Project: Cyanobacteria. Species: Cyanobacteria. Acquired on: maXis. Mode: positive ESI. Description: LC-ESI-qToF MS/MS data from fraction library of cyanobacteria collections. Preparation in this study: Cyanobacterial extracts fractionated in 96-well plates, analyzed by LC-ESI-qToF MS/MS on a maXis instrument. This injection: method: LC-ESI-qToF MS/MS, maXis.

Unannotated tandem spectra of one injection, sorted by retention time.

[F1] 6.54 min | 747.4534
(288.158,100)
(747.451,93)
(186.111,52)
(289.161,33)
(460.300,25)
(300.180,24)
(158.114,19)
(290.163,13)
(306.170,13)
(168.097,9)
(618.416,9)
(730.444,9)
(79.013,8)
(164.102,8)
(287.279,8)
(202.167,8)
(462.311,7)
(343.415,7)
(347.212,7)
(729.434,7)
(203.119,6)
(206.111,6)
(552.306,6)
(226.983,6)
(260.162,6)
(284.174,6)
(504.305,6)
(460.347,6)

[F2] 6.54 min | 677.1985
(677.200,100)
(198.058,32)
(439.147,31)
(215.086,28)
(197.076,23)
(116.017,20)
(243.075,17)
(121.100,16)
(399.146,15)
(641.213,13)
(225.072,12)
(610.104,11)
(105.072,11)
(199.070,11)
(154.067,9)
(158.065,9)
(642.227,9)
(412.191,9)
(408.822,9)
(98.003,9)
(216.096,9)
(347.907,9)
(119.084,8)
(145.017,8)
(381.208,8)
(456.184,8)
(199.053,8)
(217.077,8)

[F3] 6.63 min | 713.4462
(713.447,100)
(459.247,26)
(359.195,18)
(460.248,8)
(360.196,5)
(586.347,5)
(262.140,4)
(403.188,3)
(210.150,3)
(587.351,2)
(303.133,2)
(359.242,1)
(461.248,1)
(599.378,1)
(211.152,1)
(570.348,1)
(361.193,1)
(363.129,1)
(431.212,1)
(531.282,1)
(653.321,1)
(135.009,1)
(171.104,1)
(251.136,1)
(497.296,1)
(141.056,1)
(507.167,1)
(210.001,1)

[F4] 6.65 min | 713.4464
(713.445,100)
(459.245,33)
(359.194,30)
(460.248,11)
(360.197,7)
(586.348,7)
(303.134,3)
(262.139,2)
(461.249,2)
(138.049,2)
(588.352,2)
(210.147,1)
(280.102,1)
(361.204,1)
(530.278,1)
(180.076,1)
(600.373,1)
(156.140,1)
(229.226,1)
(599.370,1)
(462.270,1)
(147.122,1)
(345.159,1)
(431.222,1)
(578.348,1)
(633.090,1)
(250.159,1)
(413.253,1)

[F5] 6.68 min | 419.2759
(419.276,100)
(243.179,9)
(279.121,8)
(325.174,8)
(411.190,8)
(335.126,8)
(386.265,8)
(100.113,7)
(233.117,7)
(307.221,7)
(207.107,7)
(104.067,7)
(333.169,7)
(202.165,7)
(246.165,7)
(270.209,7)
(310.864,7)
(159.041,6)
(232.137,6)
(247.130,6)
(251.092,6)
(404.185,6)
(240.912,6)
(378.722,6)
(342.041,6)
(171.021,6)
(307.078,6)
(177.091,6)

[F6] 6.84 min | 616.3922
(616.392,100)
(362.192,35)
(262.139,13)
(363.196,8)
(365.155,5)
(210.149,5)
(263.142,4)
(489.288,4)
(223.057,4)
(211.155,3)
(222.152,3)
(362.366,2)
(250.142,2)
(366.165,2)
(232.132,2)
(306.138,2)
(218.111,2)
(611.166,2)
(471.258,2)
(156.110,2)
(167.107,2)
(365.202,2)
(307.134,2)
(504.829,2)
(155.097,2)
(490.300,2)
(376.230,2)
(594.663,2)

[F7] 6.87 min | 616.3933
(616.393,100)
(362.193,36)
(262.141,21)
(363.196,11)
(210.147,5)
(365.158,5)
(263.146,3)
(489.293,3)
(306.130,3)
(490.297,2)
(502.326,2)
(232.130,2)
(492.240,2)
(351.175,1)
(433.239,1)
(250.137,1)
(156.142,1)
(364.204,1)
(363.245,1)
(211.150,1)
(154.082,1)
(241.067,1)
(460.791,1)
(362.090,1)
(350.198,1)
(180.140,1)
(392.029,1)
(530.770,1)

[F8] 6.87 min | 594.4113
(210.148,100)
(211.153,17)
(579.089,7)
(157.146,7)
(387.115,6)
(222.151,6)
(212.155,6)
(376.335,5)
(240.158,5)
(267.070,5)
(487.921,5)
(98.104,5)
(210.117,5)
(187.046,5)
(591.188,5)
(208.979,5)
(147.114,4)
(181.105,4)
(460.873,4)
(549.793,4)
(135.053,4)
(136.112,4)
(294.896,4)
(539.097,4)
(197.094,4)
(322.205,4)

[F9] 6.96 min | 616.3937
(616.395,100)
(362.193,49)
(262.141,21)
(363.195,11)
(489.292,5)
(210.146,4)
(263.144,4)
(232.129,2)
(490.301,2)
(502.324,2)
(377.240,1)
(364.196,1)

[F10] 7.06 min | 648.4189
(648.420,100)
(262.141,29)
(362.191,24)
(394.219,21)
(521.314,9)
(489.305,9)
(263.146,8)
(363.200,7)
(210.145,7)
(646.397,7)
(425.913,6)
(238.107,6)
(369.157,6)
(239.088,5)
(271.321,5)
(366.183,5)
(478.174,5)
(602.370,5)
(240.091,4)
(264.137,4)
(474.309,4)
(550.282,4)
(226.957,4)
(270.316,4)
(288.921,4)
(616.383,4)
(136.072,4)
(206.074,4)

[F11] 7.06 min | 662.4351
(662.431,100)
(268.188,26)
(268.149,26)
(250.138,21)
(144.102,16)
(395.252,16)
(290.168,14)
(269.199,13)
(660.422,9)
(168.103,9)
(141.051,9)
(441.255,8)
(295.202,8)
(251.142,7)
(101.113,7)
(254.090,7)
(412.195,7)
(204.113,7)
(226.174,7)
(377.251,7)
(228.150,6)
(497.974,6)
(629.388,6)
(224.089,6)
(288.925,6)
(210.148,6)
(435.280,6)
(141.070,5)

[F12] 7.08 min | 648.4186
(648.416,100)
(262.140,26)
(362.193,21)
(521.320,11)
(210.149,8)
(232.133,8)
(294.171,8)
(365.198,7)
(616.396,7)
(489.291,7)
(394.216,7)
(399.178,7)
(532.780,6)
(646.390,6)
(363.201,6)
(456.793,6)
(262.177,6)
(225.123,6)
(487.860,6)
(264.050,5)
(270.316,5)
(408.240,5)
(491.323,5)
(122.087,5)
(200.887,5)
(156.132,5)
(239.085,5)
(559.241,5)

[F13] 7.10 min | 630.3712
(630.373,100)
(210.147,31)
(239.053,22)
(211.154,12)
(366.155,11)
(100.123,10)
(494.250,9)
(252.099,9)
(265.115,9)
(288.936,8)
(232.128,8)
(406.259,8)
(376.174,8)
(493.263,7)
(378.165,7)
(125.065,7)
(258.914,7)
(310.871,7)
(179.046,7)
(407.273,7)
(477.349,6)
(517.203,6)
(479.360,6)
(611.507,6)
(219.112,6)
(221.040,6)
(422.231,6)
(262.126,6)

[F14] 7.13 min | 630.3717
(630.371,100)
(210.147,19)
(493.252,7)
(376.173,6)
(288.927,6)
(378.164,5)
(239.050,5)
(141.049,4)
(267.135,4)
(234.072,4)
(211.147,4)
(366.150,4)
(367.151,4)
(310.902,4)
(220.930,4)
(250.052,4)
(178.115,3)
(362.918,3)
(380.175,3)
(142.058,3)
(249.193,3)
(279.134,3)
(364.210,3)
(385.178,3)
(545.777,3)
(199.061,3)
(265.117,3)
(196.137,3)

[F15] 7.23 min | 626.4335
(210.148,100)
(540.244,13)
(595.410,11)
(211.150,11)
(326.200,10)
(90.979,10)
(594.401,10)
(348.209,9)
(371.168,8)
(152.026,8)
(226.951,8)
(182.161,8)
(554.282,8)
(468.226,7)
(189.140,7)
(432.822,7)
(453.188,7)
(192.144,7)
(239.053,7)
(556.844,7)
(220.935,7)
(340.894,7)
(473.231,6)
(156.133,6)
(376.197,6)
(579.166,6)
(240.057,6)
(540.795,6)

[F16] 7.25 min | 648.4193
(648.419,100)
(362.193,16)
(394.218,16)
(262.139,16)
(210.147,8)
(489.293,5)
(363.195,4)
(395.222,4)
(366.191,4)
(263.144,3)
(239.088,3)
(521.317,2)
(616.394,2)
(294.164,2)
(364.201,2)
(232.130,2)
(490.296,2)
(238.102,1)
(251.132,1)
(394.260,1)
(244.130,1)
(376.211,1)
(206.073,1)
(471.277,1)
(534.347,1)
(474.290,1)
(211.153,1)
(367.189,1)

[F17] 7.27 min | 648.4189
(648.418,100)
(362.191,15)
(262.140,13)
(394.218,6)
(210.146,4)
(616.389,4)
(363.193,4)
(263.143,3)
(489.288,3)
(521.318,2)
(294.164,2)
(239.085,2)
(395.219,2)
(474.295,2)
(238.104,1)
(366.184,1)
(522.325,1)
(232.124,1)
(617.389,1)
(183.061,1)
(138.051,1)
(245.137,1)
(251.136,1)
(433.231,1)
(244.127,1)
(250.136,1)
(377.237,1)
(226.948,1)

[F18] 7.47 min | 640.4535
(210.146,100)
(340.209,19)
(594.411,10)
(385.273,9)
(595.256,9)
(212.152,8)
(193.113,8)
(431.304,8)
(467.296,8)
(226.948,7)
(256.977,7)
(288.922,7)
(473.322,7)
(593.092,7)
(614.799,7)
(431.184,7)
(341.217,7)
(553.276,7)
(595.401,7)
(597.818,7)
(386.281,6)
(401.796,6)
(170.113,6)
(210.241,6)
(563.236,6)
(594.470,6)
(114.128,6)
(146.114,6)

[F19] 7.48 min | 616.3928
(616.393,100)
(362.193,78)
(262.140,36)
(319.227,18)
(363.195,16)
(489.295,11)
(490.297,11)
(210.147,8)
(263.144,5)
(264.143,4)
(240.156,4)
(232.135,4)
(320.230,4)
(377.244,4)
(194.158,3)
(364.199,3)
(365.220,3)
(157.894,3)
(337.251,3)
(100.109,2)
(444.221,2)
(614.484,2)
(502.331,2)
(222.141,2)
(433.222,2)
(156.143,2)
(183.060,2)
(198.116,2)

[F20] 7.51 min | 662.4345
(662.434,100)
(362.193,19)
(262.141,14)
(408.234,13)
(489.296,6)
(409.238,5)
(363.195,4)
(210.147,4)
(535.333,4)
(253.103,3)
(308.182,3)
(410.240,2)
(380.203,2)
(337.232,2)
(263.145,2)
(536.338,1)
(232.128,1)
(537.344,1)
(408.317,1)
(211.150,1)
(365.210,1)
(548.373,1)
(222.154,1)
(279.154,1)
(631.377,1)
(437.259,1)
(659.382,1)
(181.148,1)

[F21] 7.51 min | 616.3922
(616.393,100)
(362.193,67)
(262.139,23)
(363.194,19)
(319.224,10)
(489.291,8)
(210.147,5)
(433.231,5)
(320.221,5)
(250.142,4)
(375.228,4)
(263.140,4)
(378.245,4)
(502.321,3)
(490.297,3)
(181.143,3)
(297.232,3)
(232.130,3)
(377.245,3)
(613.861,3)
(307.124,3)
(364.210,2)
(120.039,2)
(337.235,2)
(475.276,2)
(502.881,2)
(168.107,2)
(205.138,2)

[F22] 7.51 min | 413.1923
(413.195,100)
(337.235,14)
(406.746,6)
(186.793,6)
(387.185,5)
(238.124,5)
(103.054,5)
(91.021,5)
(304.860,5)
(411.250,5)
(152.965,5)
(263.158,5)
(269.766,5)
(371.206,5)
(281.023,4)
(371.156,4)
(175.970,4)
(222.166,4)
(315.089,4)
(338.245,4)

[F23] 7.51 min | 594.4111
(210.149,100)
(211.150,25)
(166.080,12)
(448.784,9)
(200.169,8)
(434.226,8)
(591.304,7)
(403.205,7)
(395.327,6)
(412.159,6)
(298.345,6)
(385.270,6)
(263.187,6)
(158.133,6)
(449.298,6)
(460.014,6)
(404.825,5)
(453.324,5)
(575.316,5)
(594.415,5)
(299.160,5)
(338.201,5)
(278.142,5)
(280.162,5)
(319.221,4)

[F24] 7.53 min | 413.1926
(413.193,100)
(337.232,17)
(338.234,10)
(267.128,2)
(363.788,2)
(223.857,2)
(371.160,2)
(371.206,2)
(381.325,2)
(194.124,2)
(234.157,2)
(340.100,2)
(372.163,2)
(188.106,2)
(411.105,2)
(194.884,2)
(260.925,2)
(279.716,2)
(367.835,2)
(301.063,2)
(235.124,1)
(263.158,1)

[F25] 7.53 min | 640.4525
(210.147,100)
(211.150,22)
(340.209,12)
(385.269,11)
(198.110,10)
(393.188,6)
(125.101,6)
(110.032,6)
(212.157,6)
(247.143,6)
(414.842,6)
(431.304,6)
(581.246,6)
(224.170,6)
(185.118,5)
(386.273,5)
(196.128,5)
(281.223,5)
(322.234,5)
(341.211,5)
(492.235,5)
(156.135,5)
(298.919,5)
(415.008,5)
(465.258,5)
(146.114,5)
(324.184,5)
(514.187,5)

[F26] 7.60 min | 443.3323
(443.336,100)
(440.283,28)
(177.055,27)
(251.162,23)
(347.251,20)
(410.783,20)
(361.239,20)
(161.055,19)
(154.998,18)
(163.118,17)
(309.861,17)
(429.266,17)
(262.899,16)
(247.093,16)
(288.929,16)
(400.063,16)
(361.277,15)

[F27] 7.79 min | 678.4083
(678.405,100)
(378.173,13)
(158.959,12)
(248.098,8)
(226.970,8)
(324.155,8)
(451.253,8)
(159.111,7)
(371.259,7)
(486.304,7)
(491.267,7)
(424.203,7)
(676.459,7)
(380.163,7)
(545.130,7)
(608.202,7)
(657.262,7)
(472.118,6)
(472.905,6)
(226.947,6)
(505.255,4)

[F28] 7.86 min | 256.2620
(256.263,100)
(189.163,8)
(199.097,6)
(245.132,6)
(135.119,5)
(102.092,5)
(212.144,5)
(195.135,5)
(109.103,5)
(147.119,5)
(186.187,4)
(231.936,4)
(238.186,4)
(178.988,4)
(234.951,4)
(98.094,4)
(241.048,4)
(207.167,3)
(95.082,3)
(147.150,3)
(219.209,3)

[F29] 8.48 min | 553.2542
(553.255,100)
(419.179,10)
(219.088,4)
(550.375,4)
(537.011,4)
(158.960,4)
(322.194,4)
(288.917,3)
(480.720,3)
(262.929,3)
(226.947,3)
(295.193,3)
(329.231,3)
(550.620,3)
(415.892,3)
(327.212,3)
(540.091,3)
(551.375,3)
(352.930,3)
(551.628,3)
(541.467,2)

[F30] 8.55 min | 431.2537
(431.254,100)
(226.955,19)
(158.966,18)
(393.240,8)
(429.321,7)
(317.089,7)
(365.252,7)
(353.282,7)
(309.966,6)
(384.890,6)
(366.040,5)
(328.149,5)
(428.296,5)
